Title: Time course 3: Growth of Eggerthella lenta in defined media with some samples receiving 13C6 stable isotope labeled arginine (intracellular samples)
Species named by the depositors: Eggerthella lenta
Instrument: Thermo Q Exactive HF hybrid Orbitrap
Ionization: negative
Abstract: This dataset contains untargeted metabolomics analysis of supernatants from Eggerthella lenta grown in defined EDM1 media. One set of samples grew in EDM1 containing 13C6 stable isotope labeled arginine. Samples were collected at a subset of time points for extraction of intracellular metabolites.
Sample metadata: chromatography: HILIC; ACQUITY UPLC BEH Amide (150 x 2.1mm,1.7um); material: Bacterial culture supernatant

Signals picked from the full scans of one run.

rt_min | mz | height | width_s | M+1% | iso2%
1.03 | 217.8657 | 2.4e5 | 2 | - | -
1.03 | 163.9289 | 2.0e5 | 3 | - | -
1.03 | 202.9291 | 7.5e4 | 7 | - | -
1.03 | 114.0562 | 5.6e4 | 2 | - | -
1.03 | 175.9291 | 5.5e4 | 2 | - | -
1.03 | 104.9283 | 4.2e4 | 2 | - | -
1.03 | 118.9243 | 3.9e4 | 2 | - | -
1.03 | 265.9120 | 3.5e4 | 2 | - | -
1.03 | 223.9011 | 2.7e4 | 4 | - | -
1.03 | 145.9497 | 1.8e4 | 4 | - | -
1.04 | 225.8975 | 2.3e5 | 4 | - | -
1.04 | 185.8959 | 2.2e5 | 2 | - | -
1.04 | 338.8594 | 2.2e5 | 3 | - | -
1.04 | 242.8879 | 1.8e5 | 2 | - | -
1.04 | 252.9165 | 1.8e5 | 2 | - | -
1.04 | 240.9110 | 1.8e5 | 4 | - | -
1.04 | 414.3231 | 1.5e5 | 2 | - | -
1.04 | 103.9203 | 1.4e5 | 2 | - | -
1.04 | 180.9191 | 1.1e5 | 3 | - | -
1.04 | 348.8595 | 1.1e5 | 4 | - | -
1.04 | 140.9862 | 1.1e5 | 5 | - | -
1.04 | 290.8540 | 1.0e5 | 2 | - | -
1.04 | 390.8707 | 9.3e4 | 7 | - | -
1.04 | 191.9285 | 8.1e4 | 6 | - | -
1.04 | 249.9216 | 7.4e4 | 7 | - | -
1.04 | 227.8946 | 7.2e4 | 5 | - | -
1.04 | 244.8850 | 6.7e4 | 2 | - | -
1.04 | 398.3279 | 6.0e4 | 2 | - | -
1.04 | 204.9321 | 5.9e4 | 10 | - | -
1.04 | 222.9137 | 5.4e4 | 4 | - | -
1.04 | 87.9254 | 5.0e4 | 5 | - | -
1.04 | 196.9220 | 4.9e4 | 2 | - | -
1.04 | 172.9580 | 4.7e4 | 5 | - | -
1.04 | 246.8641 | 4.5e4 | 2 | - | -
1.04 | 355.8499 | 4.4e4 | 4 | - | -
1.04 | 185.9475 | 4.3e4 | 7 | - | -
1.04 | 186.9340 | 4.2e4 | 41 | - | -
1.04 | 323.8727 | 4.0e4 | 2 | - | -
1.04 | 178.9160 | 4.0e4 | 2 | - | -
1.04 | 219.8628 | 4.0e4 | 2 | - | -
1.04 | 141.0306 | 4.0e4 | 23 | - | -
1.04 | 360.8813 | 4.0e4 | 5 | - | -
1.04 | 309.8596 | 3.6e4 | 13 | - | -
1.04 | 157.9313 | 3.5e4 | 10 | - | -
1.04 | 223.8725 | 3.3e4 | 8 | - | -
1.04 | 274.8593 | 2.7e4 | 4 | - | -
1.04 | 250.9204 | 2.4e4 | 10 | - | -
1.04 | 344.8650 | 1.9e4 | 2 | - | -
1.05 | 229.9373 | 2.3e5 | 31 | - | -
1.05 | 164.0718 | 2.1e5 | 5 | - | -
1.05 | 118.0510 | 1.9e5 | 3 | - | -
1.05 | 147.9391 | 8.8e4 | 4 | - | -
1.05 | 230.9669 | 7.9e4 | 5 | - | -
1.05 | 188.9415 | 6.6e4 | 7 | - | -
1.05 | 123.9020 | 5.7e4 | 7 | - | -
1.05 | 117.0557 | 5.3e4 | 12 | - | -
1.05 | 246.9276 | 3.4e4 | 9 | - | -
1.05 | 148.0438 | 3.3e4 | 5 | - | -
1.06 | 138.0197 | 1.0e5 | 3 | - | -
1.06 | 431.3128 | 6.1e4 | 4 | - | -
1.06 | 459.2033 | 4.9e4 | 3 | - | -
1.06 | 258.0808 | 4.3e4 | 8 | - | -
1.06 | 383.8479 | 2.5e4 | 4 | - | -
1.07 | 111.0200 | 1.3e5 | 10 | - | -
1.07 | 249.1498 | 3.5e4 | 3 | - | -
1.07 | 141.0016 | 3.4e4 | 15 | - | -
1.07 | 118.9926 | 2.6e4 | 4 | - | -
1.07 | 356.8290 | 2.2e4 | 3 | - | -
1.08 | 263.8777 | 1.3e5 | 2 | - | -
1.08 | 293.1761 | 5.7e4 | 5 | - | -
1.08 | 165.0226 | 2.5e4 | 3 | - | -
1.08 | 368.8579 | 2.4e4 | 37 | - | -
1.08 | 355.8211 | 1.8e4 | 6 | - | -
1.09 | 90.9873 | 5.4e4 | 15 | - | -
1.09 | 190.9746 | 3.5e4 | 10 | - | -
1.09 | 194.8558 | 3.4e4 | 8 | - | -
1.09 | 221.8747 | 3.4e4 | 10 | - | -
1.09 | 231.9937 | 2.4e4 | 10 | - | -
1.09 | 124.9550 | 2.2e4 | 5 | - | -
1.09 | 127.0149 | 1.9e4 | 16 | - | -
1.11 | 138.8602 | 8.5e4 | 3 | - | -
1.11 | 232.7641 | 8.5e4 | 4 | - | -
1.11 | 186.9055 | 8.3e4 | 3 | - | -
1.11 | 430.3178 | 7.8e4 | 3 | - | -
1.11 | 227.0716 | 6.8e4 | 3 | - | -
1.11 | 263.9734 | 6.4e4 | 2 | - | -
1.11 | 447.3079 | 6.2e4 | 2 | - | -
1.11 | 234.7615 | 5.1e4 | 4 | - | -
1.11 | 212.0208 | 5.1e4 | 6 | - | -
1.11 | 108.9357 | 3.6e4 | 7 | - | -
1.11 | 196.8534 | 2.5e4 | 8 | - | -
1.11 | 188.9041 | 2.4e4 | 7 | - | -
1.11 | 233.1548 | 2.1e4 | 19 | - | -
1.11 | 132.8963 | 1.8e4 | 4 | - | -
1.11 | 169.8340 | 1.7e4 | 6 | - | -
1.11 | 146.0248 | 1.4e4 | 5 | - | -
1.11 | 162.0561 | 1.4e4 | 6 | - | -
1.12 | 178.8805 | 2.2e5 | 2 | - | -
1.12 | 96.9697 | 1.6e5 | 3 | - | -
1.12 | 89.0245 | 1.6e5 | 92 | - | -
